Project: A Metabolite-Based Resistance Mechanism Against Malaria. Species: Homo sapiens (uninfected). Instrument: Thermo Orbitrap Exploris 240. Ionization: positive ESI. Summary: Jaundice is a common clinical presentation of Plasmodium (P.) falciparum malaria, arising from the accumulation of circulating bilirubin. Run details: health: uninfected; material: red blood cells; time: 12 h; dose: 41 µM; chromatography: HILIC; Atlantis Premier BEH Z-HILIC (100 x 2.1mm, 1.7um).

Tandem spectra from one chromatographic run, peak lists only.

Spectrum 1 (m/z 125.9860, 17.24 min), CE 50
<mz>46.6996 49.4351 108.0442</mz>
<I>42.9 37.6 100.0</I>

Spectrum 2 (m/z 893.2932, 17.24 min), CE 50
<mz>407.8487 554.2947 654.3665 655.3536 726.3755 767.4440 820.4913 866.4938</mz>
<I>64.6 51.5 86.0 67.0 71.1 100.0 69.4 72.5</I>

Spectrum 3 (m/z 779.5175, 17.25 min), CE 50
<mz>566.2758</mz>
<I>100.0</I>

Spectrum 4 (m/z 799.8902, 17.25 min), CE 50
<mz>553.3100 654.3597 735.4543 767.4529 768.4438 775.4329</mz>
<I>57.8 94.9 79.0 100.0 80.3 73.3</I>

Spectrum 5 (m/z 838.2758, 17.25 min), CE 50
<mz>110.0712 129.1026 154.9804 275.6952</mz>
<I>100.0 34.3 30.2 29.6</I>

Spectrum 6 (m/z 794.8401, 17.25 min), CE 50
<mz>86.5368 110.0720 294.8338</mz>
<I>64.9 100.0 69.5</I>

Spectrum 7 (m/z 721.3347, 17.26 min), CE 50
<mz>440.6870</mz>
<I>100.0</I>

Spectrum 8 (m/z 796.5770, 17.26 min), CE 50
<mz>467.1904 607.3388 636.8465 637.3327 654.3597 672.6407 693.8971 728.3840 737.4243 749.4367 767.4435 772.4238 775.4227</mz>
<I>31.3 47.7 40.0 39.9 100.0 30.1 31.7 35.2 34.7 40.9 98.0 33.8 38.3</I>

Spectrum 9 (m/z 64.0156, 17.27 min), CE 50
<mz>42.2962</mz>
<I>100.0</I>

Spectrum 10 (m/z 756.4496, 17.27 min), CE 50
<mz>551.0812</mz>
<I>100.0</I>

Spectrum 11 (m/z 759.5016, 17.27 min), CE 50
<mz>409.6981 458.0256 593.3492 654.3566 710.3675</mz>
<I>62.4 73.8 79.5 100.0 78.0</I>

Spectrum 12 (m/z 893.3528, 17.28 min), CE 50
<mz>539.3058 553.3081 636.8547 637.3483 654.3610 693.3745 729.4128 761.4420 767.4467 866.4985</mz>
<I>56.3 63.9 48.8 45.4 78.1 55.9 45.3 51.7 84.9 100.0</I>

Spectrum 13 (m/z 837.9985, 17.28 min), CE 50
<mz>110.0715 120.0809 129.1023 232.9463</mz>
<I>100.0 34.4 60.4 44.1</I>

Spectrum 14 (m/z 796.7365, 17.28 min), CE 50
<mz>412.2182 466.2794 467.1934 479.7739 553.3057 554.2932 654.3608 655.3661 671.3666 693.3866 756.4031 767.4426 772.9321 791.4272</mz>
<I>26.3 30.0 34.6 25.4 67.0 28.3 98.4 51.8 37.8 37.4 33.8 100.0 33.5 38.6</I>

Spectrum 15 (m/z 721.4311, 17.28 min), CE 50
<mz>721.1987 798.1346 4024.3186</mz>
<I>100.0 67.3 73.5</I>

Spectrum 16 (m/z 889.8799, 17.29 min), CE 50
<mz>449.3534 654.3533 696.3890 767.4481 866.5129</mz>
<I>32.8 60.5 39.3 100.0 42.7</I>

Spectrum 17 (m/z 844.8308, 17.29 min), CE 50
<mz>553.3049 654.3627</mz>
<I>97.2 100.0</I>

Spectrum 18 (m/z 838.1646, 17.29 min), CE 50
<mz>90.3261 94.2199 110.0713 121.2363 145.9623 218.5061 225.2462</mz>
<I>44.4 58.7 100.0 40.9 35.4 35.6 33.2</I>

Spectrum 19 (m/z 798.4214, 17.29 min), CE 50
<mz>798.2949 798.4816 870.2698 994.5394 1096.1001 3292.8557 3684.0098</mz>
<I>93.5 100.0 60.4 65.9 65.9 64.9 69.6</I>

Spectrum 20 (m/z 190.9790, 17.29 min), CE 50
<mz>50.4792 55.9102 102.3651 105.9631 149.9524</mz>
<I>27.1 24.2 25.7 100.0 30.4</I>

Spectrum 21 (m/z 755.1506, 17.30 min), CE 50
<mz>216.4211 240.7584 276.2039 282.3826</mz>
<I>84.9 87.8 100.0 98.2</I>

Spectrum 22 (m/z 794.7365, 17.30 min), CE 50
<mz>84.0808 110.0713 114.0569 622.0361</mz>
<I>86.8 100.0 42.4 56.6</I>

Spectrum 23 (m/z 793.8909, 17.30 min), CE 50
<mz>95.9736 104.0656 110.0716 532.4937 556.8533</mz>
<I>93.5 77.6 100.0 88.7 84.5</I>

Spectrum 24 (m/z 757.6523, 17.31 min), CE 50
<mz>654.3633 678.7681</mz>
<I>100.0 51.5</I>

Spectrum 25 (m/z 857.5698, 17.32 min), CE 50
<mz>790.4658</mz>
<I>100.0</I>

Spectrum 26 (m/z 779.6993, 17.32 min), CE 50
<mz>400.6168 418.1194 439.2825 502.5406 503.0421 565.1591 574.6168 618.6980 679.2524 679.4080 685.8568 729.4609 746.8597</mz>
<I>87.3 68.9 100.0 67.7 90.6 75.8 73.6 77.5 95.7 71.7 72.2 75.1 72.3</I>

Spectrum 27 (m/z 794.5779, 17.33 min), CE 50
<mz>427.5572 479.4315 519.3682 794.5769</mz>
<I>81.6 74.7 77.6 100.0</I>

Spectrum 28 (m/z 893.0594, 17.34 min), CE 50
<mz>412.2193 445.2087 566.2971 654.3575 750.4391 767.4340</mz>
<I>55.6 42.2 44.2 100.0 59.2 68.0</I>

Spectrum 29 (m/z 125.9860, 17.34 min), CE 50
<mz>83.9583 101.0050 108.0446</mz>
<I>26.9 28.8 100.0</I>

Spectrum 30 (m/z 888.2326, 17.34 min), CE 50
<mz>110.0712 120.0805 129.1025 136.0751 550.6364</mz>
<I>100.0 68.2 48.2 31.9 33.1</I>

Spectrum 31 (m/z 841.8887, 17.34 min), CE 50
<mz>405.2256 412.2159 441.1912 467.1902 476.2623 497.2130 524.2498 553.3107 554.2979 563.3022 637.3291 654.3540 656.3696 708.3612 749.4481 750.4405 764.4188 767.4474 768.4426 772.9276 788.3993 796.4047</mz>
<I>21.4 23.5 31.1 39.5 21.9 29.4 37.7 35.0 29.0 24.4 32.6 100.0 30.3 21.4 37.3 24.6 23.0 79.1 47.5 30.3 24.7 23.5</I>

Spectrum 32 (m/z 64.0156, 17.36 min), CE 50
<mz>46.5029 50.6205</mz>
<I>80.8 100.0</I>

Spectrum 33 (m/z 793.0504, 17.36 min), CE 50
<mz>426.9905 487.4771</mz>
<I>77.2 100.0</I>

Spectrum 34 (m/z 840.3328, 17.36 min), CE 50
<mz>401.8090 407.0611 412.3035 445.1529 462.2405 480.7024 498.7870 502.2881 508.3548 515.6202 581.4046 587.3279 653.7390 665.0944 688.6688 716.4021 747.3771 773.4266 805.3905 817.5370 821.9909 835.6862</mz>
<I>75.2 71.0 72.4 74.4 69.1 99.1 76.7 75.0 81.1 73.7 79.8 80.3 65.8 94.5 77.3 100.0 68.6 81.8 65.7 69.6 75.5 72.9</I>

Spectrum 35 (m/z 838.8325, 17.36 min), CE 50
<mz>110.0713 120.0810 129.1025 327.2078</mz>
<I>100.0 62.7 37.2 16.8</I>

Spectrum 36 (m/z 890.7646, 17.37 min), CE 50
<mz>445.2083 467.1920 524.2457 553.3100 554.2883 637.3309 654.3580 655.3589 656.3671 726.3925 749.4425 750.4376 767.4408 768.4471 772.4277 772.9305 773.4260 792.4240 820.4822 829.4661 866.5084 867.4958</mz>
<I>29.9 40.3 29.5 52.4 23.5 26.1 100.0 41.5 26.7 29.8 28.7 28.8 94.3 44.5 35.1 42.4 23.9 23.5 24.5 22.7 34.3 35.6</I>

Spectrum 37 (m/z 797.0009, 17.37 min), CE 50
<mz>425.2176 450.2799 467.1874 527.7982 528.2606 538.2262 553.3107 554.2779 627.3390 637.3365 654.3599 655.3639 729.4019 754.3968 767.4479 768.4541 772.4202 791.4181 795.4014</mz>
<I>22.8 21.7 50.0 25.0 24.1 38.0 47.5 31.5 19.9 26.9 90.4 30.9 23.9 23.6 100.0 35.8 35.2 28.5 30.6</I>

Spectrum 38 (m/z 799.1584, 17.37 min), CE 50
<mz>478.2097 654.3552 656.3583</mz>
<I>50.0 100.0 46.3</I>

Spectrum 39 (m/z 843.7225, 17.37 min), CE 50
<mz>417.2140 552.6244 654.3610 671.8058 767.4490 768.4461 841.4063 841.9483</mz>
<I>58.2 50.5 80.6 52.6 100.0 57.8 58.7 84.9</I>

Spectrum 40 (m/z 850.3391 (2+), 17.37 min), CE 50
<mz>166.0629 169.0971 181.1092 209.1041 442.6818 957.7394 1004.2524 1032.1003 1367.2244</mz>
<I>69.6 100.0 65.6 70.7 52.4 60.8 75.2 59.7 61.7</I>

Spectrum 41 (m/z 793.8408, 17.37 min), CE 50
<mz>84.0806 110.0709 112.9568 680.7518</mz>
<I>100.0 92.8 76.9 77.4</I>

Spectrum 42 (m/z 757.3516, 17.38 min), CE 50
<mz>524.2484 553.3129 621.3571 637.3469 652.3539 654.3657 655.3553 744.8806</mz>
<I>44.6 46.5 43.8 36.7 39.9 100.0 39.8 58.1</I>

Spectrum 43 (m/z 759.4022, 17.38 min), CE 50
<mz>957.1379 1061.5940 1164.7098 2344.0178</mz>
<I>77.3 98.6 100.0 90.3</I>

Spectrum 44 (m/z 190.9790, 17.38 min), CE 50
<mz>64.1763 75.0896 105.9629 106.3033 113.5322 133.1044</mz>
<I>22.4 20.1 100.0 21.9 20.4 21.1</I>

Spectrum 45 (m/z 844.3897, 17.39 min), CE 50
<mz>467.1832 661.4368 669.3389</mz>
<I>100.0 83.9 76.2</I>

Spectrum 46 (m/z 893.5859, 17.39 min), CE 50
<mz>553.3188 654.3629 767.4456 823.6589 866.5040</mz>
<I>55.2 60.5 100.0 51.8 63.1</I>

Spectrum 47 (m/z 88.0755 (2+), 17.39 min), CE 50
<mz>43.0178 47.0673 54.4012 61.2149 61.7681 64.7297 70.0650 71.0491 81.9863 86.1088 88.0756</mz>
<I>17.3 7.9 7.7 8.7 7.2 6.6 54.2 9.0 6.9 6.7 100.0</I>

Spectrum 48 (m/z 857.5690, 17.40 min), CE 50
<mz>725.9341 761.9214 790.8201</mz>
<I>68.5 100.0 72.5</I>

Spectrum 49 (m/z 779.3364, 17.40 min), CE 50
<mz>501.9744</mz>
<I>100.0</I>

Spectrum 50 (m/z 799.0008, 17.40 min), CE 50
<mz>635.6061 654.3696 749.4185</mz>
<I>74.6 100.0 71.4</I>

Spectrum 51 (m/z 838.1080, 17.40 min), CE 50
<mz>110.0715 228.4290 382.3493</mz>
<I>100.0 74.4 51.3</I>

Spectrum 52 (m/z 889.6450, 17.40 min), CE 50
<mz>890.7087 975.5416</mz>
<I>88.8 100.0</I>

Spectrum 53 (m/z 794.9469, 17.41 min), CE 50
<mz>111.0126 219.1946 333.2877</mz>
<I>94.7 88.0 100.0</I>

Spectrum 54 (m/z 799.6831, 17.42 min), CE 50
<mz>496.0954 760.6727</mz>
<I>70.4 100.0</I>

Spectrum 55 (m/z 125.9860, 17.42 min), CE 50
<mz>48.8524 67.8512 89.7150 108.0447</mz>
<I>30.7 27.0 33.1 100.0</I>

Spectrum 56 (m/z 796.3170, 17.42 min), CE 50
<mz>544.7399 733.3126</mz>
<I>93.9 100.0</I>

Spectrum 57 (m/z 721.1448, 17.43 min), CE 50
<mz>649.0637 670.3729</mz>
<I>100.0 90.2</I>

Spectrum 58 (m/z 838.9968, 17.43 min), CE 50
<mz>110.0717 120.0812 129.1025 147.1211 172.8712 264.0128 484.3599 713.6473</mz>
<I>100.0 35.6 58.1 26.2 25.4 29.4 23.9 24.9</I>

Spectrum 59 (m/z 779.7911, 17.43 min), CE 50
<mz>468.5193 609.3090</mz>
<I>100.0 96.0</I>

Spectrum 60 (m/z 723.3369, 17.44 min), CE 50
<mz>406.0603 504.0031</mz>
<I>92.8 100.0</I>

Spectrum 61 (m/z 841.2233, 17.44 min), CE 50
<mz>400.1598 412.2180 467.1890 497.2149 538.2231 553.3105 654.3611 656.3649 696.0628 706.3942 749.4513 750.4238 760.4194 767.4398 768.4456 772.4283 772.9194 794.4164 795.4087 808.4477 831.4583 839.4431</mz>
<I>20.4 19.5 28.2 19.6 23.7 48.1 78.4 39.6 18.6 22.5 30.7 19.6 20.5 100.0 23.6 23.2 34.0 19.5 20.3 22.7 24.9 20.3</I>

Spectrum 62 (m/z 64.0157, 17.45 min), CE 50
<mz>46.7203 49.6707 50.4299 51.0063 51.4173 51.8272 58.3255</mz>
<I>82.7 100.0 89.8 91.4 81.2 80.9 87.2</I>

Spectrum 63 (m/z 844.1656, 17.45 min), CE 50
<mz>767.4295</mz>
<I>100.0</I>
